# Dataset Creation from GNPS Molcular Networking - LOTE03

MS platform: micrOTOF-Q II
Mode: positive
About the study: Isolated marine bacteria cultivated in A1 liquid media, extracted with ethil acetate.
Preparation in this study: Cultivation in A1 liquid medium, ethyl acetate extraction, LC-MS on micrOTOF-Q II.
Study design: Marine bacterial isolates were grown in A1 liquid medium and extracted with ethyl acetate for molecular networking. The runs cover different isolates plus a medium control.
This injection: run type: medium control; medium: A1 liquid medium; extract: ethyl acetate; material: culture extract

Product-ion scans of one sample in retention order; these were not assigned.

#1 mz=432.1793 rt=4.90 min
ions = {95.0781: 5, 118.0593: 10, 123.0678: 6, 133.0684: 5, 144.0770: 6, 259.1035: 5, 285.1349: 7, 292.0659: 8, 302.1185: 53, 303.1070: 6, 377.2894: 6, 387.0664: 7, 396.0402: 5, 398.1600: 6, 412.1344: 5, 414.1574: 22, 430.1386: 10, 432.1801: 100}

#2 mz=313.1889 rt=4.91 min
ions = {95.0510: 29, 98.0442: 46, 105.0625: 38, 109.9590: 29, 119.0215: 30, 122.0715: 38, 136.0573: 50, 145.0423: 36, 148.0627: 30, 263.1231: 37, 266.0616: 29, 271.0490: 100, 281.1044: 68, 294.1165: 35, 295.1077: 30, 296.1091: 91, 298.1314: 36, 311.1455: 67}

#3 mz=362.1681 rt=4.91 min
ions = {95.0270: 13, 130.0606: 9, 131.0792: 7, 148.1001: 8, 149.0280: 7, 259.0346: 7, 273.0224: 7, 298.1218: 7, 312.1116: 9, 318.1252: 10, 326.1337: 12, 328.1201: 7, 329.1352: 8, 335.0331: 8, 344.1642: 10, 345.1671: 9, 346.1443: 9, 362.1711: 100}

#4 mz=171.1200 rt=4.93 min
ions = {96.0852: 3, 98.0916: 100, 99.1051: 29, 100.0687: 25, 108.0894: 14, 114.0867: 8, 126.1489: 9, 127.0439: 13, 131.0612: 6}

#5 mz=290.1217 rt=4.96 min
ions = {95.0825: 43, 98.0491: 33, 100.0149: 56, 107.0828: 35, 108.0780: 71, 109.0245: 56, 109.0737: 37, 111.0595: 54, 124.0466: 38, 130.0725: 100, 136.0649: 37, 151.0588: 32, 158.0676: 39, 159.0612: 37, 272.1011: 87, 273.1498: 45, 274.1023: 31, 288.1435: 35}

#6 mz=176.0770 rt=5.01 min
ions = {99.0287: 4, 102.0478: 24, 103.0534: 39, 104.0589: 5, 105.0988: 3, 106.0591: 2, 116.0713: 3, 118.0670: 4, 120.0578: 3, 121.0792: 3, 128.0420: 3, 129.0488: 6, 130.0653: 100, 131.0878: 4, 147.0833: 3, 149.0723: 2, 150.0153: 4, 158.0554: 5}

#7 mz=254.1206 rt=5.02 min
ions = {91.0518: 44, 95.0091: 14, 98.0620: 13, 103.0478: 38, 104.0555: 11, 105.0770: 26, 107.0516: 14, 109.0989: 16, 112.0715: 10, 116.0145: 17, 118.0451: 11, 119.0540: 100, 120.0589: 29, 122.0536: 13, 130.0630: 15, 131.0429: 14, 133.0847: 37, 154.0647: 17}

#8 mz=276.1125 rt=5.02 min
ions = {76.0300: 12, 88.9441: 12, 96.0518: 13, 105.0685: 44, 107.0545: 42, 110.0897: 16, 119.0281: 12, 124.0520: 16, 127.0576: 16, 136.0658: 16, 138.0890: 20, 141.1030: 13, 142.0466: 14, 143.0613: 20, 257.0903: 16, 260.1401: 14, 274.0839: 32, 276.1092: 100}

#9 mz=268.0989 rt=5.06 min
ions = {96.0398: 16, 103.0436: 100, 104.0412: 22, 107.0605: 27, 109.0418: 50, 113.0321: 36, 116.0579: 22, 121.0917: 59, 123.0997: 23, 131.0741: 16, 140.0541: 35, 147.1084: 20, 151.0741: 23, 154.0675: 53, 155.0609: 20, 167.0717: 16, 179.0591: 18, 266.1398: 33}

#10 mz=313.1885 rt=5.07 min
ions = {104.0741: 46, 108.0532: 83, 111.0546: 53, 111.9465: 52, 125.1107: 53, 130.0419: 56, 136.0581: 100, 172.0131: 53, 270.1021: 58, 272.0503: 72, 279.0878: 80, 280.1270: 50, 281.1189: 72, 295.1196: 58, 296.0952: 53, 296.2146: 64, 297.1366: 82, 298.1107: 48}

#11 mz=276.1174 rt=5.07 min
ions = {91.0610: 20, 94.0404: 20, 95.0441: 19, 98.0102: 17, 98.0586: 19, 98.0992: 18, 103.0474: 25, 105.0893: 20, 107.0517: 22, 110.0618: 21, 115.0549: 19, 146.0514: 17, 149.1929: 18, 167.0817: 20, 184.0769: 23, 258.1283: 18, 267.1048: 19, 276.1161: 100}

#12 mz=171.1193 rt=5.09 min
ions = {86.0883: 9, 95.0558: 10, 96.0856: 8, 97.0656: 100, 97.9872: 6, 98.0914: 72, 99.0902: 12, 101.0362: 27, 102.0490: 6, 109.0671: 9, 114.0413: 13, 114.0909: 34, 115.0477: 11, 124.1036: 7, 126.0313: 7, 126.1037: 17, 127.1023: 10, 155.0589: 7}
